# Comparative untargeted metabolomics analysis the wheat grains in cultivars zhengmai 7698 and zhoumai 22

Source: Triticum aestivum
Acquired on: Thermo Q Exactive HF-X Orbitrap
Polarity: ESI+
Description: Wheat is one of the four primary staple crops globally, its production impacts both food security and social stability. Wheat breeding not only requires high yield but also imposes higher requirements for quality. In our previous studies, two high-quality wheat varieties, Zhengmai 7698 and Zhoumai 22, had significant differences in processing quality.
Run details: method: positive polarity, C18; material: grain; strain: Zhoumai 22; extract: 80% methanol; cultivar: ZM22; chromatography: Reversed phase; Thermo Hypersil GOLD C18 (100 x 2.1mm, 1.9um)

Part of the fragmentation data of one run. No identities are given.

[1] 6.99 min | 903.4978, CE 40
124.9374 | 52; 268.9799 | 79; 286.9905 | 1000; 300.9641 | 75; 305.0009 | 58; 461.2018 | 62
903.4950 | 435

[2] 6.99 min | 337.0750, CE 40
95.0856 | 38; 214.9708 | 210; 337.0757 | 1000

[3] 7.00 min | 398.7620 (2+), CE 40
56.9655 | 152; 64.9781 | 139; 86.0969 | 550; 125.0002 | 192; 163.0157 | 197; 215.8055 | 229
262.9222 | 188; 319.1943 | 794; 320.1978 | 165; 321.2098 | 278; 337.2046 | 559; 339.2205 | 388
478.3289 | 1000; 479.3306 | 174

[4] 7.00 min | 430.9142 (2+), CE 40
69.0706 | 177; 84.0814 | 152; 90.9772 | 786; 110.0968 | 185; 133.1013 | 107; 158.9642 | 411
187.1484 | 307; 222.1850 | 137; 224.2375 | 739; 225.2405 | 133; 226.9517 | 929; 250.2536 | 147
262.2168 | 1000; 263.2198 | 166

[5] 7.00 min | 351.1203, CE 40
56.9655 | 258; 90.9771 | 273; 127.0067 | 83; 191.1043 | 396; 195.1005 | 100; 241.1097 | 85
263.1288 | 1000; 281.1422 | 806; 282.9050 | 144; 295.1583 | 81; 319.1931 | 163; 333.1714 | 245
337.2042 | 170; 351.1205 | 810

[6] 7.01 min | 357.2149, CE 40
62.9823 | 73; 73.0471 | 105; 90.9771 | 1000; 217.0818 | 197; 220.9342 | 598; 269.1495 | 110
288.9219 | 710; 339.1906 | 310

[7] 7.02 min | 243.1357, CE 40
57.0705 | 7; 67.0548 | 5; 119.0852 | 6; 229.0750 | 25; 243.1355 | 1000

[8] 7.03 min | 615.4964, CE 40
67.0551 | 42; 69.0706 | 32; 95.0859 | 39; 109.1011 | 31; 119.0857 | 32; 121.1020 | 33
124.1048 | 29; 203.9437 | 27; 300.9725 | 89; 318.6681 | 29; 615.4951 | 1000

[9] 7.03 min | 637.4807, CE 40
155.8041 | 18; 213.7688 | 39; 213.7935 | 317; 300.9662 | 87; 548.5497 | 20; 637.4825 | 1000

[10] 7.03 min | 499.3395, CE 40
56.9656 | 33; 90.9771 | 402; 105.0704 | 22; 129.0518 | 22; 143.0011 | 29; 158.9642 | 156
195.0033 | 31; 215.7710 | 200; 226.9517 | 406; 245.2455 | 21; 277.0693 | 22; 300.9432 | 34
300.9771 | 29; 499.3467 | 1000

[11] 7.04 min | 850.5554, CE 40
86.0969 | 447; 92.0174 | 153; 146.9823 | 825; 153.0964 | 152; 177.9336 | 150; 223.0139 | 159
300.9745 | 1000; 709.8181 | 313; 723.4944 | 230; 782.5624 | 948; 783.5571 | 306

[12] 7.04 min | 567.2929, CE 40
63.0297 | 24; 63.0340 | 21; 90.9771 | 46; 158.9644 | 21; 163.1114 | 21; 226.9517 | 36
300.9666 | 9; 323.1845 | 5; 362.9245 | 6; 567.2914 | 1000

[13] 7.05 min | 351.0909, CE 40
56.9656 | 247; 90.9772 | 203; 127.0065 | 80; 145.0174 | 82; 191.1045 | 337; 195.0996 | 87
214.2612 | 175; 263.1288 | 1000; 281.1424 | 889; 282.9055 | 117; 319.1940 | 142; 333.1712 | 258
337.2046 | 113; 351.0870 | 994

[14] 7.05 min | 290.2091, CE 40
90.9771 | 29; 91.9805 | 5; 93.0703 | 5; 221.9377 | 13; 290.2089 | 1000

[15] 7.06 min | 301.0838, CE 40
81.0704 | 11; 84.9597 | 10; 95.0855 | 10; 109.1013 | 18; 131.0854 | 14; 133.1009 | 9
153.0180 | 9; 164.8909 | 8; 167.0342 | 8; 240.2278 | 9; 245.0777 | 12; 255.1741 | 12
258.0517 | 11; 301.0799 | 1000

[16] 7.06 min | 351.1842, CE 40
56.9656 | 172; 90.9771 | 200; 127.0067 | 66; 145.0174 | 53; 191.1044 | 332; 195.0995 | 101
263.1281 | 730; 264.1323 | 47; 281.1423 | 561; 282.9052 | 115; 319.1941 | 159; 333.1699 | 180
337.2050 | 104; 351.1808 | 1000

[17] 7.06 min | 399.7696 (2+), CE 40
56.9656 | 250; 86.0970 | 635; 125.0003 | 212; 163.0157 | 214; 215.2425 | 152; 319.1940 | 178
320.1979 | 154; 321.2103 | 673; 339.2208 | 1000; 340.2261 | 153; 353.0404 | 209; 371.0512 | 268
478.3290 | 878; 479.3339 | 329

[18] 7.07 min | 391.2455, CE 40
56.9656 | 6; 64.9779 | 6; 71.0861 | 7; 81.0703 | 6; 86.0967 | 8; 95.0862 | 6
149.0237 | 17; 300.9523 | 18; 359.2188 | 18; 391.2461 | 1000

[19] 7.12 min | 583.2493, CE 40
62.9825 | 46; 64.9781 | 93; 90.9771 | 63; 184.0724 | 66; 279.0904 | 62; 300.9388 | 150
300.9828 | 213; 394.3366 | 51; 417.2193 | 47; 515.2622 | 1000; 516.2631 | 66; 537.2446 | 486

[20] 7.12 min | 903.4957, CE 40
124.9379 | 65; 268.9807 | 53; 286.9904 | 1000; 300.9492 | 60; 461.2014 | 93; 903.4950 | 417

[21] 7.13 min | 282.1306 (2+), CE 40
55.0550 | 129; 57.0706 | 175; 69.0706 | 247; 72.0813 | 148; 81.0704 | 116; 83.0861 | 201
95.0858 | 110; 97.1017 | 177; 247.2421 | 169; 265.2529 | 188; 266.1173 | 335; 275.1229 | 1000
275.6246 | 225; 282.1307 | 179

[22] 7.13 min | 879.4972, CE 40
124.9377 | 64; 214.8212 | 135; 268.9788 | 63; 283.0191 | 85; 286.9901 | 1000; 461.2075 | 58
879.4972 | 389

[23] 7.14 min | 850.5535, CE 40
77.9693 | 116; 86.0968 | 479; 89.9665 | 115; 146.9818 | 817; 215.2257 | 462; 215.2517 | 965
295.0073 | 139; 297.0936 | 152; 300.9781 | 297; 695.7155 | 150; 723.4875 | 323; 782.5678 | 1000
783.5685 | 173

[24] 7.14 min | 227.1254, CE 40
71.0498 | 49; 90.9770 | 1000; 158.9641 | 191

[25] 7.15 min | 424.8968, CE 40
81.0705 | 41; 90.9771 | 1000; 165.0917 | 77; 220.9347 | 515; 288.9221 | 791; 300.9649 | 132
357.2015 | 644; 393.1989 | 89; 411.2060 | 78

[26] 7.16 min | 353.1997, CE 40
56.9655 | 279; 187.0632 | 56; 205.0748 | 66; 215.1085 | 97; 215.1350 | 63; 223.1012 | 158
241.1111 | 1000; 255.1265 | 67; 259.1218 | 374; 321.2094 | 138; 335.1912 | 94; 336.2545 | 85
339.2209 | 222; 353.1965 | 826

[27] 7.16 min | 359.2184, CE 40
70.0660 | 205; 81.9082 | 127; 88.0762 | 181; 147.0800 | 117; 215.1039 | 664; 215.1309 | 1000
229.1176 | 313; 230.1214 | 286; 300.9423 | 261; 300.9789 | 244; 329.1406 | 154; 347.1533 | 287

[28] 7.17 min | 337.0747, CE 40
215.1318 | 339; 337.0762 | 1000

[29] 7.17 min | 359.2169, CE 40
216.0407 | 17; 229.1176 | 31; 341.2045 | 5; 359.2163 | 1000

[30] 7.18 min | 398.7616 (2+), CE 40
56.9656 | 189; 86.0970 | 522; 124.9999 | 187; 163.0158 | 220; 216.5540 | 184; 313.2049 | 139
319.1946 | 826; 320.1979 | 145; 321.2107 | 295; 337.2051 | 613; 339.2212 | 467; 353.1979 | 185
478.3295 | 1000; 479.3318 | 183

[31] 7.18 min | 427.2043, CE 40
359.2165 | 1000; 360.2204 | 81

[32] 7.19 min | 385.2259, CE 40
56.9656 | 133; 187.0644 | 55; 205.0753 | 47; 223.1008 | 150; 241.1111 | 834; 242.1143 | 50
255.1266 | 44; 259.1217 | 282; 335.1889 | 85; 353.1997 | 1000; 354.2032 | 118; 371.2104 | 550
372.2135 | 60; 385.2284 | 85

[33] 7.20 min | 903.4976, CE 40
124.9374 | 77; 268.9792 | 63; 286.9901 | 1000; 300.9648 | 100; 305.0004 | 50; 461.2053 | 82
903.4955 | 436

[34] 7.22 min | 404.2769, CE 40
64.9781 | 34; 67.0547 | 11; 86.0972 | 14; 90.9774 | 22; 105.0700 | 19; 121.0652 | 14
166.9351 | 12; 200.9527 | 27; 300.9596 | 23; 357.8750 | 11; 359.2100 | 11; 377.2145 | 15
387.2130 | 16; 404.2801 | 1000

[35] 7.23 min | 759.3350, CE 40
86.0970 | 206; 125.0001 | 181; 184.0735 | 1000; 185.0771 | 76; 213.8412 | 47; 759.3347 | 94

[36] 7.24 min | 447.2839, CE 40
73.0473 | 14; 81.0700 | 10; 90.9770 | 19; 155.0785 | 27; 214.1057 | 12; 214.1425 | 32
214.1838 | 59; 237.0834 | 25; 257.0706 | 10; 300.9649 | 23; 318.2383 | 12; 361.0218 | 10
411.2161 | 18; 447.2799 | 1000

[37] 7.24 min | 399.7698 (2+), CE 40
56.9656 | 257; 86.0970 | 520; 124.9999 | 198; 163.0154 | 203; 213.6884 | 250; 313.2043 | 139
319.1945 | 164; 320.1978 | 144; 321.2101 | 643; 339.2208 | 1000; 340.2243 | 166; 354.2349 | 169
478.3289 | 897; 479.3340 | 317

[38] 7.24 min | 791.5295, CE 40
109.8418 | 43; 124.9371 | 69; 198.9741 | 433; 300.9740 | 155; 363.3542 | 51; 437.2045 | 117
461.2027 | 94; 791.5256 | 1000

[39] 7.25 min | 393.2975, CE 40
56.9654 | 207; 64.9780 | 376; 84.9598 | 267; 98.9759 | 232; 120.0809 | 215; 161.0180 | 240
300.9510 | 573; 311.0597 | 782; 324.8915 | 347; 361.2350 | 830; 375.2514 | 600; 377.7617 | 1000
378.2620 | 293

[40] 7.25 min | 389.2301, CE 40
64.9780 | 108; 105.0699 | 118; 177.0561 | 107; 300.9495 | 330; 357.1991 | 211; 371.2564 | 1000

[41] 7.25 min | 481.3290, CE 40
64.9780 | 27; 87.9409 | 17; 90.9771 | 28; 203.0525 | 26; 253.2440 | 16; 282.9066 | 27
300.9549 | 62; 331.2175 | 19; 395.2306 | 24; 481.3256 | 1000

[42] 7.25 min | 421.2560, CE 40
80.9484 | 111; 90.9773 | 166; 158.9649 | 52; 216.9231 | 127; 220.0187 | 109; 226.9515 | 69
300.9670 | 46; 357.1718 | 68; 375.1822 | 793; 376.1849 | 107; 389.2671 | 135; 393.1937 | 124
403.2453 | 1000; 404.2491 | 100

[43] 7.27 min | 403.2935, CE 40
62.9827 | 8; 67.0552 | 7; 86.0965 | 8; 90.9771 | 43; 105.0712 | 10; 193.0963 | 19
220.9364 | 14; 288.9239 | 13; 300.9756 | 13; 334.9167 | 21; 335.1603 | 12; 385.2351 | 18
385.2860 | 12; 403.2946 | 1000

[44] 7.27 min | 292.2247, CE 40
81.0703 | 6; 90.9774 | 13; 95.0858 | 6; 156.9542 | 10; 224.9273 | 7; 233.1062 | 9
275.2005 | 9; 292.2245 | 1000

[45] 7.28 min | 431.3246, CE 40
90.9771 | 428; 158.9643 | 188; 167.0705 | 17; 226.9516 | 418; 431.3247 | 1000

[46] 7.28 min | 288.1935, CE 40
90.9771 | 1000; 220.9347 | 640; 288.1937 | 515

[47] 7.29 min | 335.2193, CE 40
81.0187 | 15; 90.9767 | 14; 94.0264 | 8; 206.1144 | 6; 207.1184 | 12; 220.1301 | 8
221.1343 | 10; 247.1479 | 9; 289.1961 | 28; 300.9526 | 21; 303.2108 | 11; 317.2031 | 20
321.2246 | 9; 335.2174 | 1000

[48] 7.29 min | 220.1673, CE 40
58.0659 | 422; 90.9772 | 1000; 216.0125 | 40; 220.1679 | 300

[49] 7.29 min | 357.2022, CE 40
57.0706 | 17; 62.9824 | 22; 73.0472 | 24; 90.9772 | 334; 91.0579 | 18; 217.0809 | 23
220.9347 | 195; 287.0080 | 19; 288.9223 | 201; 300.9473 | 17; 339.1896 | 33; 357.2010 | 1000

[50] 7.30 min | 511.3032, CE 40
76.9906 | 13; 82.0558 | 13; 90.9769 | 20; 142.9384 | 34; 184.0725 | 38; 185.0412 | 16
300.9669 | 34; 305.0630 | 13; 375.1828 | 99; 443.1673 | 111; 493.2531 | 26; 511.3052 | 1000

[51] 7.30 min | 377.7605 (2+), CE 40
56.9656 | 98; 67.0547 | 39; 97.0286 | 60; 98.9756 | 83; 158.9965 | 57; 216.3009 | 147
238.1414 | 34; 283.1943 | 91; 290.1729 | 45; 332.1898 | 164; 350.2000 | 139; 354.2319 | 58
359.2199 | 56; 377.7607 | 1000

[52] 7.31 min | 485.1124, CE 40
53.8999 | 23; 53.9024 | 26; 53.9232 | 24; 53.9259 | 23; 90.9772 | 30; 104.1076 | 21
213.8363 | 36; 213.8778 | 137; 213.9150 | 46; 300.9603 | 45; 359.2178 | 57; 452.3576 | 31
453.3635 | 23; 485.1131 | 1000

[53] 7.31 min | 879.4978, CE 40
124.9378 | 69; 215.8694 | 60; 268.9804 | 62; 283.0193 | 84; 286.9904 | 1000; 305.0019 | 41
461.2043 | 61; 879.4968 | 384

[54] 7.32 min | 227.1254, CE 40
90.9770 | 1000; 158.9642 | 192; 227.1226 | 193

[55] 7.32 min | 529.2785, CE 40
64.9779 | 16; 90.9768 | 9; 300.9394 | 7; 300.9742 | 20; 324.8915 | 8; 392.8781 | 21
433.6800 | 6; 488.6538 | 6; 501.2819 | 12; 529.2758 | 1000

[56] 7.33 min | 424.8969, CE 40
81.0704 | 47; 90.9771 | 1000; 95.0859 | 42; 109.1012 | 44; 165.0913 | 226; 220.9346 | 512
288.9220 | 825; 300.9806 | 81; 357.2015 | 89

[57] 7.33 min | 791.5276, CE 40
67.0543 | 41; 124.9373 | 44; 175.8406 | 45; 198.9743 | 489; 216.9840 | 43; 300.9747 | 147
331.3386 | 40; 437.2035 | 67; 461.2041 | 72; 535.2877 | 70; 536.9767 | 47; 569.7686 | 43
760.3495 | 44; 791.5280 | 1000

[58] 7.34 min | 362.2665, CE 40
56.9656 | 7; 84.9604 | 10; 90.9771 | 126; 158.9642 | 65; 226.9521 | 50; 257.1891 | 6
263.1271 | 6; 300.9550 | 6; 316.1918 | 7; 316.2280 | 5; 330.1332 | 12; 334.2038 | 16
348.1470 | 7; 362.2679 | 1000

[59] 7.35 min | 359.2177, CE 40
56.9654 | 9; 62.9824 | 11; 90.9770 | 7; 187.1114 | 12; 216.1510 | 32; 216.1781 | 16
247.0919 | 18; 300.9453 | 8; 300.9802 | 10; 313.1519 | 8; 313.2048 | 27; 327.1846 | 14
341.2058 | 20; 359.2169 | 1000

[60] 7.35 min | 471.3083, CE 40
64.9782 | 11; 90.9771 | 44; 220.9355 | 15; 288.9219 | 27; 300.9592 | 29; 334.9112 | 14
439.3545 | 14; 471.3089 | 1000
